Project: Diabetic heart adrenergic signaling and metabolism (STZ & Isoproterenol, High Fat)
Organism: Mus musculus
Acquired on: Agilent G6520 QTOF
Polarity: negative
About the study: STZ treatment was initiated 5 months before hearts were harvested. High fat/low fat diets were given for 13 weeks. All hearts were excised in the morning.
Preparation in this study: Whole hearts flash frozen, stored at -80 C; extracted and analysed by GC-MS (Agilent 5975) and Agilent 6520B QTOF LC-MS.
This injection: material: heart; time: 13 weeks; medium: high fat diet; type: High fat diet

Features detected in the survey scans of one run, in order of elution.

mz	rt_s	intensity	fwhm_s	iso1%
764.515	252	1.4e3	27	-
794.512	253	4.0e3	20	-
325.304	253	3.8e3	21	-
823.543	253	3.3e3	23	66
351.319	253	2.7e3	17	-
271.233	253	2.6e3	6	-
1066.828	253	2.6e3	15	72
819.516	253	1.7e3	11	-
362.234	253	1.6e3	11	-
1037.824	253	1.5e3	10	-
788.514	253	1.4e3	17	-
597.423	253	1.4e3	5	-
802.557	253	1.3e3	12	-
762.505	253	1.3e3	29	-
338.193	253	1.2e3	11	-
1082.762	254	2.9e3	16	69
822.545	254	2.8e3	38	-
1185.714	254	1.5e3	34	-
685.385	254	1.5e3	15	-
418.289	255	3.3e3	16	-
559.461	255	2.7e3	8	-
261.217	255	2.4e3	12	-
436.288	255	1.8e3	8	-
778.537	255	1.8e3	28	-
491.301	255	1.8e3	16	-
326.304	255	1.4e3	9	-
323.256	255	1.2e3	4	-
478.286	255	1.1e3	10	-
784.480	256	2.5e3	16	56
1034.760	256	1.7e3	9	-
609.364	256	1.7e3	21	-
642.542	256	1.3e3	30	-
1106.765	256	1.2e3	4	-
333.211	257	2.9e3	7	-
218.033	257	1.5e3	12	-
1198.198	257	1.2e3	8	-
237.218	258	2.9e3	8	-
1058.761	258	2.4e3	16	80
335.214	258	1.9e3	10	-
573.400	258	1.6e3	10	-
850.518	258	1.4e3	20	61
1036.773	258	1.4e3	10	-
433.273	258	1.4e3	7	-
1042.823	258	1.4e3	7	-
555.427	258	1.2e3	5	-
946.619	258	1.1e3	9	65
500.273	258	1.1e3	4	-
922.478	258	1.1e3	15	-
1186.718	258	1.0e3	6	82
525.276	258	9.2e2	12	-
826.517	258	8.9e2	15	-
533.446	259	2.1e3	8	-
394.288	259	1.9e3	7	-
838.519	259	1.6e3	13	-
818.542	259	1.4e3	11	-
273.182	259	1.2e3	6	-
611.362	259	9.1e2	13	-
349.200	260	1.8e3	8	-
537.306	260	1.4e3	11	-
357.201	260	1.1e3	8	-
172.987	261	4.6e3	8	-
1174.200	261	3.5e3	9	37
467.309	261	2.9e3	10	45
205.192	261	2.4e3	9	-
921.615	261	2.3e3	19	61
661.384	261	1.6e3	8	61
559.295	261	1.3e3	12	-
836.529	261	1.3e3	8	-
346.237	261	1.1e3	7	-
719.462	261	1.1e3	12	-
465.294	261	9.3e2	6	-
862.544	261	9.2e2	11	-
95.011	261	8.7e2	13	-
247.045	261	8.2e2	12	-
271.111	262	3.9e3	10	-
347.251	262	2.9e3	12	34
557.279	262	2.4e3	17	40
195.135	262	1.5e3	9	-
325.204	263	1.6e3	11	-
1172.184	263	1.1e3	7	-
302.214	263	1.1e3	15	-
806.528	263	8.4e2	6	-
345.236	264	3.8e3	21	-
156.061	264	2.3e3	18	-
247.165	264	2.0e3	11	25
212.070	264	9.8e2	5	-
271.222	265	4.3e3	13	-
599.221	265	3.0e3	39	53
294.208	265	1.3e3	8	-
898.475	265	1.3e3	17	-
120.036	265	1.1e3	36	-
366.103	266	3.8e3	65	-
512.298	266	3.4e3	21	-
285.094	266	3.2e3	12	-
255.129	266	2.9e3	11	-
198.071	266	2.3e3	24	-
1037.056	266	2.2e3	28	30
479.165	266	1.4e3	33	-
283.021	266	1.3e3	25	-
439.282	266	1.2e3	9	-
312.133	266	1.1e3	14	-
519.099	266	1.0e3	14	-
533.279	267	3.2e3	18	33
959.607	267	2.5e3	20	61
1148.183	267	1.8e3	12	39
235.164	267	1.4e3	12	-
325.197	267	1.1e3	8	-
359.109	267	1.0e3	12	-
118.074	268	3.2e3	27	-
823.549	268	8.4e2	11	-
321.236	269	4.3e3	16	20
465.130	269	1.9e3	13	-
407.149	269	1.6e3	28	-
168.018	269	1.0e3	29	-
531.264	270	4.0e3	17	34
311.133	270	1.9e3	11	-
1146.160	270	1.1e3	15	38
313.230	270	1.1e3	5	-
270.124	270	8.4e2	18	-
406.151	271	3.7e3	29	-
323.252	271	1.7e3	8	29
601.224	271	9.7e2	30	-
1146.171	271	9.7e2	13	45
359.114	271	8.9e2	16	-
233.151	273	1.0e3	10	-
113.049	273	9.0e2	14	-
269.122	274	4.1e3	22	-
145.997	274	2.4e3	7	-
342.124	274	9.1e2	18	-
89.039	275	2.1e3	6	-
285.099	276	2.8e3	55	-
309.202	276	2.3e3	25	-
124.005	276	1.4e3	24	-
317.209	276	1.3e3	10	-
680.606	276	9.6e2	21	46
311.215	277	1.6e3	20	-
359.215	277	1.3e3	20	-
719.472	277	1.2e3	25	-
378.084	277	1.1e3	11	-
341.070	279	2.8e3	25	-
605.393	279	1.1e3	16	49
465.136	279	1.1e3	6	-
337.302	279	8.5e2	5	-
189.019	280	1.1e3	35	-
221.149	282	2.7e3	17	24
211.166	282	2.4e3	21	-
335.215	282	1.1e3	27	-
409.299	283	2.7e3	14	32
353.336	283	1.8e3	33	-
898.509	283	9.3e2	16	-
288.077	284	1.9e3	24	-
442.124	284	1.0e3	10	-
803.453	284	1.0e3	18	-
636.315	284	9.7e2	14	37
848.508	284	9.3e2	12	-
541.225	284	8.5e2	13	-
885.591	285	9.9e2	47	60
298.242	286	1.5e3	14	-
333.270	286	1.0e3	26	-
452.130	286	8.6e2	51	-
807.976	287	1.5e3	182	-
799.531	287	1.1e3	28	-
221.066	287	1.0e3	12	-
353.334	288	1.7e3	18	-
301.211	288	1.1e3	27	-
147.993	288	9.9e2	54	-
480.304	289	1.1e3	9	-
824.540	289	1.1e3	10	-
303.381	289	8.5e2	13	-
269.231	290	1.6e3	9	-
481.254	290	1.0e3	14	-
913.612	290	1.0e3	39	-
769.524	290	1.0e3	53	-
818.520	291	3.1e3	40	46
341.076	291	3.0e3	12	-
534.480	291	1.4e3	43	-
198.154	292	1.3e3	21	-
170.008	292	1.2e3	62	-
898.488	292	1.1e3	5	-
383.284	292	1.0e3	13	-
407.283	292	1.0e3	13	-
365.227	293	1.6e3	63	-
112.984	293	1.2e3	15	-
529.148	293	1.0e3	43	-
1159.972	293	9.4e2	59	-
912.610	294	2.7e3	42	-
161.042	294	1.8e3	95	-
1033.971	294	1.4e3	14	29
147.042	295	3.6e3	25	-
819.528	295	1.2e3	24	-
285.262	295	9.5e2	33	-
239.074	296	1.2e3	9	-
571.458	296	1.2e3	27	-
245.974	296	8.3e2	52	-
145.998	297	2.6e3	60	-
221.063	297	1.8e3	37	-
572.454	297	1.1e3	33	46
937.991	297	1.0e3	34	-
203.990	297	9.9e2	40	-
917.652	298	1.8e3	48	-
